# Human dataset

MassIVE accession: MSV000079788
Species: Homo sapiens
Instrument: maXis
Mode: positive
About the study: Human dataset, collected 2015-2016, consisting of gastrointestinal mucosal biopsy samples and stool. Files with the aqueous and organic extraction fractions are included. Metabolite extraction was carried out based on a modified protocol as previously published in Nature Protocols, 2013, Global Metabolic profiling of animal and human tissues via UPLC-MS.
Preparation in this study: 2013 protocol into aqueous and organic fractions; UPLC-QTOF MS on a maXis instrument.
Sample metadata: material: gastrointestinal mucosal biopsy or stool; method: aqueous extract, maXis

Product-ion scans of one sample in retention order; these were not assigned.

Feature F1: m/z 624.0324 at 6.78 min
[269.936 / 13, 289.941 / 19, 331.952 / 12, 351.962 / 18, 393.973 / 50, 413.978 / 33, 415.973 / 23, 455.988 / 33, 457.985 / 10, 475.997 / 34, 477.989 / 56, 478.990 / 16, 495.991 / 12, 540.004 / 148, 541.010 / 23, 558.014 / 54, 622.030 / 999, 624.034 / 22]

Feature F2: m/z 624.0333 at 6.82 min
[125.991 / 10, 269.935 / 13, 289.940 / 14, 290.933 / 14, 349.957 / 15, 351.960 / 14, 352.945 / 11, 353.953 / 19, 373.965 / 13, 393.971 / 43, 413.976 / 18, 415.974 / 27, 455.988 / 34, 457.986 / 13, 475.993 / 41, 476.997 / 10, 477.988 / 63, 540.007 / 144, 541.008 / 27, 558.017 / 53, 622.030 / 999, 624.031 / 39]

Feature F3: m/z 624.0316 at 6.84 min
[125.990 / 12, 269.937 / 10, 274.932 / 11, 289.942 / 12, 331.952 / 17, 351.957 / 14, 373.961 / 12, 393.970 / 38, 413.978 / 32, 415.969 / 19, 455.986 / 33, 457.981 / 13, 475.994 / 39, 477.991 / 51, 478.976 / 11, 540.005 / 156, 541.005 / 20, 558.017 / 47, 622.029 / 999, 624.033 / 27]

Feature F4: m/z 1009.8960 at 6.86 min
[101.070 / 421, 103.055 / 366, 120.081 / 898, 129.102 / 999, 155.117 / 409, 157.097 / 404, 187.069 / 426, 188.102 / 361, 201.123 / 424, 207.111 / 414, 215.137 / 487, 216.096 / 411, 228.133 / 500, 231.107 / 464, 242.151 / 449, 249.124 / 482, 259.107 / 580, 277.118 / 532, 330.179 / 371, 355.160 / 379, 367.193 / 373, 387.186 / 363, 420.232 / 469, 477.253 / 436, 630.417 / 598, 716.439 / 620, 716.953 / 613, 718.447 / 373, 772.994 / 818, 773.478 / 459, 823.508 / 525, 824.011 / 459, 840.385 / 825, 889.524 / 631, 939.539 / 497, 996.544 / 383]

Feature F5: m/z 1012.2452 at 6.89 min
[101.105 / 188, 102.053 / 236, 120.080 / 999, 129.100 / 368, 130.102 / 300, 177.109 / 216, 198.085 / 225, 199.177 / 186, 216.096 / 220, 233.060 / 193, 239.102 / 191, 242.149 / 295, 243.130 / 208, 247.149 / 185, 258.141 / 191, 286.138 / 395, 342.177 / 218, 357.151 / 206, 401.107 / 191, 412.209 / 193, 449.267 / 186, 548.163 / 205, 630.424 / 183, 660.410 / 258, 662.250 / 188, 716.430 / 415, 716.938 / 306, 728.452 / 231, 736.445 / 201, 773.483 / 368, 824.016 / 396, 824.511 / 245, 840.381 / 195, 889.526 / 226, 896.401 / 193, 940.556 / 225]

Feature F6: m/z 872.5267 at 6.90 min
[110.073 / 326, 120.080 / 683, 129.100 / 999, 130.062 / 342, 136.073 / 962, 159.088 / 918, 169.132 / 352, 175.068 / 263, 198.125 / 292, 199.114 / 295, 201.085 / 370, 213.081 / 248, 233.163 / 376, 240.136 / 277, 242.182 / 261, 286.128 / 258, 298.158 / 279, 299.178 / 271, 311.199 / 250, 312.156 / 321, 316.143 / 389, 337.146 / 300, 353.172 / 352, 456.240 / 279, 458.196 / 334, 500.227 / 449, 566.325 / 277, 602.100 / 256, 626.316 / 250, 640.874 / 250, 681.377 / 295, 812.439 / 485, 812.762 / 331, 813.092 / 318, 839.410 / 274, 846.461 / 266]

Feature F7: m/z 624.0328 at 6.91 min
[274.932 / 21, 287.949 / 10, 311.944 / 14, 329.955 / 10, 331.952 / 28, 333.947 / 10, 351.959 / 17, 373.966 / 10, 393.970 / 26, 413.973 / 27, 415.969 / 12, 455.984 / 36, 457.982 / 13, 475.992 / 39, 477.991 / 55, 478.984 / 11, 496.003 / 11, 540.007 / 155, 541.006 / 24, 558.019 / 54, 622.029 / 999, 624.029 / 31]

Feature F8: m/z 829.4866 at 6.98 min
[110.073 / 167, 120.080 / 999, 129.103 / 895, 136.077 / 331, 143.116 / 168, 157.094 / 216, 171.078 / 179, 173.090 / 185, 181.060 / 291, 187.070 / 271, 201.086 / 168, 201.122 / 324, 205.101 / 320, 215.136 / 215, 216.096 / 320, 231.099 / 178, 233.058 / 314, 242.147 / 239, 243.137 / 201, 271.134 / 162, 276.170 / 200, 277.117 / 164, 286.137 / 182, 288.128 / 170, 469.226 / 190, 549.670 / 177, 573.877 / 233, 626.698 / 201, 630.399 / 261, 659.890 / 179, 698.723 / 169, 716.440 / 357, 716.940 / 311, 773.000 / 179, 823.499 / 256, 824.000 / 233]

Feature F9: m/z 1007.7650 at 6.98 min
[120.080 / 999, 129.100 / 720, 157.097 / 162, 159.073 / 191, 186.125 / 224, 187.068 / 221, 197.131 / 203, 216.095 / 472, 216.134 / 252, 228.134 / 199, 231.099 / 246, 233.091 / 170, 244.091 / 162, 259.108 / 294, 277.119 / 165, 311.178 / 187, 316.116 / 284, 354.149 / 211, 364.146 / 213, 403.156 / 169, 573.875 / 189, 630.416 / 223, 716.443 / 462, 716.951 / 310, 773.490 / 202, 823.509 / 271, 824.011 / 393, 840.389 / 255, 841.399 / 163, 889.536 / 296, 890.031 / 275, 939.555 / 200, 940.057 / 182, 940.565 / 160, 953.490 / 215, 997.076 / 166]

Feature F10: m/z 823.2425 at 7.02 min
[110.072 / 412, 119.050 / 223, 120.079 / 236, 129.103 / 999, 130.063 / 400, 136.074 / 821, 152.143 / 188, 159.092 / 625, 160.090 / 289, 169.059 / 190, 183.149 / 234, 193.099 / 173, 213.085 / 241, 223.113 / 213, 226.077 / 173, 226.126 / 181, 229.107 / 175, 235.103 / 200, 243.130 / 190, 269.087 / 183, 272.122 / 265, 312.153 / 318, 367.157 / 191, 399.170 / 195, 482.226 / 176, 600.286 / 168, 600.782 / 185, 653.340 / 171, 664.335 / 195, 680.352 / 168, 769.150 / 223, 795.917 / 178, 812.455 / 209, 812.770 / 333, 813.434 / 284, 815.437 / 223]

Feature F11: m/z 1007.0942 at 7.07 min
[120.080 / 999, 121.082 / 308, 129.101 / 568, 159.084 / 248, 186.121 / 288, 187.074 / 230, 197.161 / 186, 216.096 / 366, 227.101 / 206, 242.148 / 200, 243.132 / 344, 249.128 / 210, 259.107 / 277, 277.113 / 183, 286.135 / 190, 329.185 / 209, 362.107 / 280, 470.236 / 190, 477.244 / 385, 541.767 / 206, 590.326 / 213, 711.334 / 186, 716.437 / 291, 716.939 / 335, 737.433 / 209, 772.978 / 250, 773.480 / 184, 823.496 / 321, 824.015 / 440, 840.383 / 270, 842.404 / 189, 889.030 / 271, 889.531 / 225, 890.039 / 181, 996.575 / 362, 997.055 / 225]

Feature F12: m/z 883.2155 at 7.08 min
[112.075 / 178, 120.080 / 961, 129.102 / 999, 157.098 / 177, 159.078 / 229, 173.131 / 241, 187.144 / 175, 188.101 / 179, 199.177 / 190, 201.121 / 210, 205.100 / 188, 215.137 / 183, 216.098 / 322, 231.102 / 233, 233.057 / 294, 242.150 / 395, 243.132 / 182, 259.110 / 483, 277.116 / 233, 300.118 / 189, 316.119 / 201, 344.088 / 220, 356.147 / 271, 573.870 / 220, 585.336 / 198, 630.406 / 193, 630.435 / 219, 699.072 / 262, 716.439 / 323, 716.942 / 405, 736.426 / 212, 772.968 / 227, 773.475 / 292, 823.509 / 477, 824.014 / 204, 824.516 / 243]
